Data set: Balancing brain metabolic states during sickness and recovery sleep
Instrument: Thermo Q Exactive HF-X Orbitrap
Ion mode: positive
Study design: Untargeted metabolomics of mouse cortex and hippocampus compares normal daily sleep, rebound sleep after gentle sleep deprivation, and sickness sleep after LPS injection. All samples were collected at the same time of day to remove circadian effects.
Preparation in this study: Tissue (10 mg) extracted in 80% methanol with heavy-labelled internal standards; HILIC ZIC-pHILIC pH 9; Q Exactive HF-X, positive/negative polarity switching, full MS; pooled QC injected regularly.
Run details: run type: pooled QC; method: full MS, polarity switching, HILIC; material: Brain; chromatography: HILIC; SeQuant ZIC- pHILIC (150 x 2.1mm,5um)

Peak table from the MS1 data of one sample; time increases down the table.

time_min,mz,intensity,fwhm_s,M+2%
1.59,268.190,5.6e6,11,-
1.59,731.606,5.1e6,17,-
1.59,316.212,4.0e6,11,-
1.59,297.290,3.9e6,16,-
1.59,133.065,3.1e6,11,-
1.59,418.220,2.8e6,11,-
1.59,300.289,2.6e6,17,-
1.59,260.186,2.4e6,9,-
1.59,565.566,2.2e6,19,-
1.59,441.208,2.0e6,17,-
1.59,270.243,2.0e6,12,-
1.59,357.300,2.0e6,12,-
1.59,316.284,1.9e6,14,-
1.59,511.519,1.4e6,12,-
1.59,703.574,1.2e6,10,-
1.59,442.211,1.0e6,9,-
1.59,432.168,8.8e5,9,-
1.59,135.117,8.8e5,12,-
1.59,416.283,7.8e5,13,-
1.61,270.279,4.3e6,18,-
1.61,188.164,4.1e6,11,-
1.61,415.228,3.6e6,11,-
1.61,243.183,3.6e6,12,-
1.61,230.211,3.2e6,11,-
1.61,284.310,2.1e6,17,-
1.61,432.255,1.8e6,11,-
1.61,280.264,1.5e6,10,-
1.61,284.276,1.4e6,12,-
1.61,198.185,1.4e6,18,-
1.61,415.139,1.3e6,14,-
1.61,284.266,1.3e6,18,-
1.61,111.080,1.2e6,22,-
1.61,242.248,1.1e6,12,-
1.61,622.407,8.5e5,11,-
1.61,211.169,8.0e5,11,-
1.61,193.159,8.0e5,12,-
1.61,137.096,6.3e5,16,-
1.63,200.201,3.0e6,9,-
1.63,109.101,2.7e6,26,-
1.63,284.328,1.4e6,19,-
1.63,361.273,1.1e6,20,-
1.63,292.175,1.0e6,9,-
1.63,302.324,9.2e5,30,-
1.63,109.065,8.6e5,18,-
1.63,466.329,6.5e5,10,-
1.65,502.292,4.2e6,11,-
1.65,742.636,2.3e6,27,-
1.65,284.270,1.6e6,17,-
1.65,81.070,1.5e6,19,-
1.65,97.065,1.4e6,20,-
1.65,284.316,1.3e6,14,-
1.65,776.558,9.6e5,8,-
1.65,159.065,9.5e5,17,-
1.65,530.324,6.9e5,11,-
1.65,318.191,5.6e5,11,-
1.65,278.212,5.4e5,9,-
1.67,214.180,2.8e6,11,-
1.67,464.313,2.3e6,12,-
1.67,482.323,2.0e6,13,-
1.67,200.164,1.6e6,10,-
1.67,242.211,1.3e6,13,-
1.67,594.376,1.2e6,12,-
1.67,274.201,1.1e6,8,-
1.67,231.215,6.9e5,8,-
1.67,127.112,6.7e5,16,-
1.68,432.279,2.0e6,9,-
1.68,580.360,1.4e6,11,-
1.68,476.306,1.3e6,9,-
1.68,123.080,1.2e6,21,-
1.68,284.274,1.1e6,21,-
1.68,428.373,8.3e5,11,-
1.68,741.639,6.4e5,7,-
1.68,290.159,5.1e5,13,-
1.68,192.102,4.6e5,8,-
1.70,388.254,4.2e6,9,-
1.70,448.341,3.1e6,9,-
1.70,480.308,3.0e6,11,-
1.70,550.386,1.6e6,10,-
1.70,415.276,1.0e6,7,-
1.70,115.075,9.0e5,31,-
1.70,402.233,8.3e5,6,-
1.70,141.091,7.4e5,17,-
1.70,183.101,7.0e5,17,-
1.70,371.227,6.8e5,6,-
1.70,121.101,6.5e5,10,-
1.70,230.140,5.9e5,10,-
1.70,278.160,5.2e5,7,-
1.72,568.339,3.4e6,10,-
1.72,169.086,1.1e6,15,-
1.72,186.149,1.1e6,13,-
1.72,260.222,7.4e5,11,-
1.72,347.221,6.5e5,4,-
1.74,344.227,6.3e6,7,-
1.74,544.339,5.8e6,10,-
1.74,220.110,2.8e6,8,-
1.74,327.201,2.5e6,6,-
1.74,424.342,1.7e6,10,-
1.74,193.133,7.0e5,17,-
1.74,155.070,4.7e5,10,-
1.76,172.133,6.0e6,11,-
1.76,135.101,3.3e6,63,-
1.76,122.096,2.3e6,7,-
1.76,360.060,1.3e6,7,-
1.76,155.107,9.3e5,21,-
1.76,167.107,4.9e5,10,-
1.78,283.175,6.2e6,4,-
1.78,398.326,5.5e6,8,-
1.78,520.339,3.4e6,7,-
1.78,206.175,3.3e6,10,-
1.78,256.131,2.7e6,6,-
1.78,184.073,2.0e6,20,-
1.78,232.190,1.1e6,13,-
1.78,253.155,7.9e5,15,-
1.78,230.248,6.9e5,4,-
1.78,108.081,6.8e5,8,-
1.78,285.338,4.9e5,9,-
1.78,169.122,4.5e5,17,-
1.78,161.096,3.8e5,9,-
1.80,370.295,4.4e6,4,-
1.80,494.324,3.2e6,6,-
1.80,185.128,2.6e6,6,-
1.80,166.097,2.0e6,7,-
1.80,346.222,1.6e6,4,-
1.80,238.120,1.4e6,6,-
1.80,165.113,1.1e6,9,-
1.80,158.118,9.6e5,6,-
1.80,144.081,8.9e5,7,-
1.80,292.211,7.6e5,6,-
1.80,139.112,6.7e5,22,-
1.80,383.315,6.4e5,8,-
1.80,104.107,5.0e5,4,-
1.80,133.101,3.8e5,9,-
1.80,276.195,3.8e5,7,-
1.81,156.138,4.5e6,13,-
1.81,344.279,4.4e6,3,-
1.81,343.295,3.0e6,4,-
1.81,270.155,2.4e6,4,-
1.81,170.117,2.3e6,4,-
1.81,176.128,2.1e6,4,-
1.81,188.128,1.8e6,6,-
1.81,240.232,1.7e6,7,-
1.81,202.107,1.6e6,6,-
1.81,314.181,1.5e6,8,-
1.81,98.096,1.5e6,3,-
1.81,100.076,1.5e6,7,-
1.81,116.107,1.5e6,6,-
1.81,152.084,1.1e6,4,-
1.81,147.065,1.1e6,4,-
1.81,89.060,1.0e6,7,-
1.81,204.123,8.4e5,15,-
1.81,174.112,7.6e5,4,-
1.81,188.092,7.5e5,3,-
1.81,228.123,6.0e5,7,-
1.81,463.146,4.9e5,9,-
1.81,171.102,4.7e5,10,-
1.81,218.110,4.0e5,24,-
1.83,172.097,1.3e6,6,-
1.83,160.097,7.3e5,6,-
1.83,142.086,4.8e5,10,-
1.83,84.044,4.7e5,8,-
1.85,204.053,2.1e6,4,-
1.85,248.222,1.8e6,10,-
1.85,239.106,1.3e6,4,-
1.85,116.071,9.1e5,7,-
1.85,212.069,8.2e5,9,-
1.85,387.358,5.2e5,18,-
1.87,176.971,3.3e6,8,-
1.87,194.117,2.6e6,10,-
1.87,101.071,1.4e6,15,-
1.87,147.080,7.0e5,8,-
1.87,168.069,5.8e5,13,-
1.87,193.095,2.8e5,6,-
1.89,210.134,5.0e6,16,-
1.89,224.128,3.8e6,17,-
1.89,369.351,9.8e5,11,-
1.89,112.087,9.1e5,8,-
1.89,213.095,8.4e5,16,-
1.89,148.097,5.9e5,16,-
1.89,249.185,2.8e5,49,-
1.91,86.060,1.6e6,27,-
1.91,125.036,1.5e6,8,-
1.91,130.050,1.3e6,40,-
1.91,315.158,9.5e5,16,-
1.91,213.092,4.4e5,16,-
1.91,120.065,3.7e5,15,-
1.91,198.953,3.6e5,7,-
1.91,177.087,3.6e5,9,-
1.91,211.097,3.4e5,6,-
1.93,423.182,1.6e6,16,-
1.93,212.071,9.8e5,11,-
1.93,244.118,5.7e5,11,-
1.95,250.051,9.6e5,20,-
1.95,215.164,4.7e5,57,-
1.96,554.381,3.0e5,12,-
1.98,462.378,3.9e5,15,-
1.98,166.107,3.0e5,22,-
1.98,424.186,2.8e5,12,-
1.98,610.184,2.7e5,16,-
2.00,122.081,2.3e6,17,-
2.02,445.164,3.2e5,15,-
2.04,234.077,3.1e6,19,-
2.04,284.334,9.8e5,16,-
2.04,836.543,3.1e5,17,-
2.06,184.170,3.0e6,24,-
2.06,124.097,2.1e6,88,-
2.06,130.159,7.3e5,68,-
2.06,123.052,4.0e5,18,-
2.06,73.065,3.5e5,62,-
2.06,397.271,3.1e5,22,-
2.06,631.192,3.0e5,8,-
2.06,272.222,2.6e5,15,-
2.08,149.023,6.1e6,6,-
2.08,353.266,4.5e5,20,-
2.09,285.294,6.3e5,7,-
2.09,730.463,4.5e5,13,-
2.11,850.250,2.7e5,19,-
2.13,381.297,4.1e6,24,-
2.13,742.636,2.7e5,10,-
2.15,284.254,9.3e5,15,-
2.15,284.267,3.2e5,24,-
2.15,480.316,2.9e5,21,-
2.17,569.589,3.9e5,12,-
2.17,415.195,2.9e5,13,-
2.17,136.084,2.7e5,11,-
2.19,235.913,6.4e5,10,-
2.19,285.294,6.1e5,8,-
2.19,540.554,2.8e5,13,-
2.23,233.915,8.0e5,10,-
2.23,835.603,3.2e5,22,-
2.24,171.138,3.4e5,63,-
2.24,339.345,3.3e5,27,-
2.24,736.575,2.8e5,10,-
2.26,123.044,5.7e5,17,-
2.30,210.149,3.8e5,31,-
2.32,123.066,6.3e5,22,-
2.32,124.052,4.1e5,34,-
2.36,222.052,4.6e6,24,-
2.36,103.087,6.5e5,8,-
2.39,174.149,3.4e6,16,-
2.39,112.087,2.1e6,4,-
2.39,85.076,1.8e6,8,-
2.39,97.076,1.0e6,4,-
2.39,110.071,9.3e5,4,-
2.39,122.071,8.1e5,4,-
2.39,111.092,7.2e5,9,-
2.39,109.076,3.9e5,4,-
2.49,902.816,3.0e5,39,-
2.49,202.157,2.9e5,13,-
2.51,83.060,2.6e6,13,-
2.51,74.060,1.7e6,12,-
2.51,123.052,5.5e5,8,-
2.52,123.066,6.8e5,9,-
2.54,276.196,4.9e5,45,-
2.56,241.154,5.5e5,50,-
2.58,516.425,2.6e6,52,-
2.58,202.174,6.1e5,12,-
2.58,124.052,4.9e5,8,-
2.58,202.204,4.9e5,12,-
2.60,135.101,2.8e6,34,-
2.60,134.081,2.6e5,30,-
2.62,191.086,3.2e5,27,-
2.64,383.315,4.4e5,54,-
2.65,152.128,1.7e6,187,-
2.65,104.107,6.2e5,35,-
2.65,202.205,5.7e5,7,-
2.65,122.096,4.4e5,33,-
2.65,212.149,3.8e5,21,-
2.67,544.456,1.7e6,49,-
2.67,328.256,3.2e5,50,-
2.69,99.055,3.4e6,8,-
2.69,102.091,3.3e6,16,-
2.69,74.060,3.0e6,6,-
2.69,103.087,1.3e6,7,-
2.69,180.159,3.3e5,64,-
2.71,87.092,3.6e6,7,-
2.71,128.118,1.8e6,7,-
2.71,139.098,1.5e6,7,-
2.71,207.124,1.4e6,43,-
2.71,99.092,1.3e6,15,-
2.71,167.129,1.0e6,6,-
2.71,150.103,8.8e5,7,-
2.71,155.129,8.5e5,6,-
2.71,114.103,8.3e5,15,-
2.71,140.118,8.2e5,15,-
2.71,179.129,6.8e5,8,-
2.71,117.066,6.5e5,8,-
2.71,194.140,5.8e5,6,-
2.71,169.145,4.3e5,12,-
2.71,205.119,3.3e5,12,-
2.71,156.124,3.0e5,16,-
2.71,137.107,2.6e5,7,-
2.73,572.488,3.7e5,36,-
2.75,188.093,7.2e5,9,-
2.75,464.313,7.1e5,13,-
2.75,180.124,7.0e5,10,-
2.75,217.119,5.6e5,9,-
2.75,229.120,4.5e5,8,-
2.75,135.066,4.3e5,17,-
2.75,256.130,4.0e5,8,-
2.75,203.104,3.4e5,7,-
2.75,162.058,3.3e5,27,-
2.75,183.124,2.8e5,13,-
2.75,156.113,2.7e5,16,-
2.75,156.077,2.7e5,19,-
2.75,172.072,2.7e5,12,-
2.77,526.292,2.0e6,16,-
2.77,230.248,2.6e5,12,-
2.77,167.101,2.6e5,18,-
2.79,149.023,5.2e6,18,-
2.79,123.066,1.2e6,8,-
2.79,124.052,6.6e5,11,-
2.79,208.108,4.1e5,28,-
2.80,132.102,4.1e6,17,-
2.80,502.292,1.1e6,12,-
2.80,517.429,9.1e5,52,-
2.80,168.123,8.9e5,44,-
2.80,426.357,8.8e5,18,-
2.80,123.058,8.6e5,6,-
2.80,272.185,5.0e5,18,-
2.80,438.297,3.5e5,10,-
2.80,365.207,3.0e5,31,-
2.80,550.386,2.8e5,11,-
2.82,73.076,1.7e6,27,-
2.82,480.308,1.1e6,12,-
2.82,482.323,8.2e5,15,-
2.82,568.339,5.0e5,12,-
2.82,401.345,4.7e5,9,-
2.82,303.074,3.4e5,15,-
2.84,193.133,7.8e5,29,-
2.84,313.175,6.6e5,29,-
2.84,221.170,5.1e5,12,-
2.84,192.069,4.9e5,8,-
2.86,102.091,6.2e6,10,-
2.86,166.097,2.9e6,25,-
2.86,95.060,9.6e5,24,-
2.86,124.084,4.5e5,10,-
2.86,225.134,3.8e5,10,-
2.86,228.232,3.2e5,8,-
2.88,97.076,6.2e6,10,-
2.88,110.071,6.2e6,9,-
2.88,126.102,6.1e6,8,-
2.88,151.098,4.8e6,8,-
2.88,101.071,4.8e6,7,-
2.88,74.060,4.3e6,12,-
2.88,122.071,4.1e6,17,-
2.88,101.035,3.5e6,4,-
2.88,111.092,3.4e6,11,-
2.88,153.113,3.2e6,7,-
2.88,165.113,3.0e6,17,-
2.88,113.071,2.9e6,10,-
2.88,136.087,2.7e6,10,-
2.88,137.082,2.7e6,18,-
2.88,138.103,2.2e6,7,-
2.88,163.098,2.2e6,11,-
2.88,149.082,1.6e6,18,-
2.88,81.045,1.5e6,6,-
2.88,109.076,1.5e6,15,-
2.88,176.093,1.4e6,8,-
2.88,115.087,1.1e6,19,-
2.88,127.087,1.1e6,16,-
2.88,192.124,1.1e6,4,-
2.88,142.097,1.0e6,16,-
2.88,76.039,1.0e6,3,-
2.88,230.140,8.8e5,37,-
2.88,115.050,8.8e5,7,-
2.88,100.063,8.8e5,4,-
2.88,181.108,8.7e5,13,-
2.88,87.055,8.2e5,25,-
2.88,121.076,6.4e5,3,-
2.88,111.055,6.4e5,13,-
2.88,85.040,6.3e5,12,-
2.88,100.087,5.9e5,8,-
2.88,70.065,5.8e5,4,-
2.88,138.066,5.5e5,18,-
2.88,89.071,5.2e5,28,-
2.88,125.084,5.2e5,18,-
2.88,169.108,4.3e5,18,-
2.88,119.081,4.2e5,17,-
2.88,130.097,3.9e5,18,-
2.88,82.065,3.9e5,17,-
2.88,233.150,3.6e5,6,-
2.88,100.051,3.5e5,13,-
2.90,524.370,5.8e6,11,-
2.90,210.079,4.3e6,7,-
2.90,106.086,2.1e6,7,-
2.90,544.339,1.2e6,11,-
2.92,130.086,4.2e6,9,-
2.92,454.292,1.7e6,9,-
2.92,378.071,1.7e6,6,-
2.92,361.044,1.7e6,4,-
2.92,400.342,1.5e6,11,-
2.92,398.326,1.3e6,7,-
2.92,167.093,9.6e5,11,-
2.92,310.222,8.4e5,4,-
2.92,118.065,5.5e5,9,-
2.92,489.397,5.4e5,131,-
2.92,81.070,4.7e5,12,-
2.92,190.097,4.6e5,18,-
2.92,218.140,4.4e5,10,-
2.92,216.159,3.4e5,18,-
